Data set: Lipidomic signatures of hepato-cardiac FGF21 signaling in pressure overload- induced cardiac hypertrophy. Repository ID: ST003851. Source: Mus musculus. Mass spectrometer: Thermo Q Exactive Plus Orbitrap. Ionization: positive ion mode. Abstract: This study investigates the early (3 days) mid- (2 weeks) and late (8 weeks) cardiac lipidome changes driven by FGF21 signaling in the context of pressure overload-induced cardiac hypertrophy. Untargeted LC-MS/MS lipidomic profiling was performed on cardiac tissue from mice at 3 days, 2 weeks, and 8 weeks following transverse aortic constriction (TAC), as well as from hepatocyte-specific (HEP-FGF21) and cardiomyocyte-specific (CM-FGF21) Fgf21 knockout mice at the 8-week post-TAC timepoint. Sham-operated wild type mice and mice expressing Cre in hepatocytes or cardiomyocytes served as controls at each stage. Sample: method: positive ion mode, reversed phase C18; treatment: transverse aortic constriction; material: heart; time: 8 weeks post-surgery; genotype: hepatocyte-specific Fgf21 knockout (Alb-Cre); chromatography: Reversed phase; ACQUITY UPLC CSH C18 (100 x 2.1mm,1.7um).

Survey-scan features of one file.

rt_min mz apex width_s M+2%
1.33 198.1967 4.2e5 20 -
1.33 233.1287 3.5e5 51 -
1.36 170.1290 3.6e5 13 -
1.36 186.1279 3.3e5 24 -
1.39 222.1679 6.3e5 23 -
1.39 285.1809 3.8e5 53 -
1.43 249.2155 3.6e5 21 -
1.43 236.2122 3.4e5 46 -
1.46 307.2129 4.0e5 21 -
1.46 331.2493 3.5e5 19 -
1.46 228.1498 3.2e5 25 -
1.48 262.2027 3.3e5 12 -
1.52 267.2293 3.6e5 12 -
1.52 259.1654 3.3e5 29 -
1.52 151.1314 3.0e5 23 -
1.55 902.5405 4.8e5 11 -
1.62 236.1397 4.6e5 48 -
1.62 211.1556 3.9e5 34 -
1.65 193.1612 3.8e5 21 -
1.65 256.1656 3.4e5 25 -
1.74 340.3939 3.6e5 17 -
1.80 221.2015 3.9e5 15 -
1.80 307.2016 3.5e5 14 -
1.80 280.2383 3.3e5 25 -
1.80 183.1688 2.9e5 13 -
1.83 162.1122 5.0e5 121 -
1.83 283.2380 3.6e5 53 -
1.83 331.2494 3.3e5 23 -
1.83 236.2122 3.3e5 31 -
1.90 304.2384 4.2e5 66 -
1.90 216.1709 3.6e5 29 -
1.90 268.2383 3.4e5 28 -
1.90 228.1345 3.2e5 19 -
1.93 265.1660 3.8e5 46 -
1.93 186.1280 3.6e5 15 -
1.96 151.1121 4.2e5 53 -
1.96 209.2015 3.2e5 15 -
1.96 238.1800 3.1e5 26 -
2.00 198.1968 3.3e5 38 -
2.00 189.1026 3.2e5 28 -
2.02 870.5510 8.6e5 17 -
2.02 218.1543 3.8e5 123 -
2.05 321.2763 3.2e5 13 -
2.09 249.2155 3.8e5 74 -
2.12 304.2021 3.6e5 15 -
2.12 259.1655 3.5e5 9 -
2.12 163.1080 3.4e5 11 -
2.12 197.1845 3.4e5 74 -
2.15 317.2337 4.1e5 82 -
2.22 310.2240 3.4e5 13 -
2.25 157.0973 3.5e5 34 -
2.25 307.2016 3.4e5 9 -
2.25 188.1648 3.4e5 19 -
2.28 268.2383 3.2e5 17 -
2.28 543.3835 3.2e5 19 -
2.31 228.1345 3.4e5 21 -
2.31 175.0870 3.4e5 15 -
2.31 661.4938 3.1e5 36 -
2.53 233.1287 3.8e5 38 -
2.53 186.1280 3.6e5 32 -
2.57 236.1397 3.9e5 36 -
2.65 180.1579 3.9e5 45 -
2.65 228.1498 3.5e5 13 -
2.75 230.1864 6.5e5 173 -
2.75 320.2446 5.7e5 300 -
2.75 275.1867 5.7e5 227 -
2.75 282.2176 5.6e5 145 -
2.75 162.1120 5.5e5 113 -
2.75 202.1189 5.2e5 243 -
2.75 285.1809 5.1e5 149 -
2.75 310.2239 5.1e5 29 -
2.75 171.1130 4.9e5 123 -
2.75 228.1344 4.7e5 19 -
2.75 245.1762 4.6e5 23 -
2.75 267.2292 4.6e5 61 -
2.75 307.2129 4.4e5 80 -
2.75 279.1816 4.1e5 133 -
2.75 170.1290 4.0e5 77 -
2.75 295.2605 4.0e5 13 -
2.75 202.1804 3.8e5 41 -
2.75 284.1970 3.6e5 12 -
2.75 198.1968 3.4e5 15 -
2.78 216.1709 6.0e5 26 -
2.78 321.2537 5.0e5 239 -
2.78 223.1555 4.9e5 58 -
2.78 211.1556 4.2e5 51 -
2.78 256.1657 4.1e5 15 -
2.78 321.2763 4.1e5 36 -
2.78 268.2383 3.9e5 13 -
2.78 259.1654 3.8e5 38 -
2.78 242.1500 3.8e5 28 -
2.78 310.2125 3.6e5 24 -
2.78 280.2212 3.6e5 13 -
2.78 264.1820 3.5e5 36 -
2.78 272.2122 3.4e5 17 -
2.78 280.2382 3.3e5 14 -
2.81 307.2017 3.8e5 34 -
2.94 183.1688 3.7e5 11 -
2.97 898.5818 5.2e5 28 -
3.03 856.5348 6.5e5 10 -
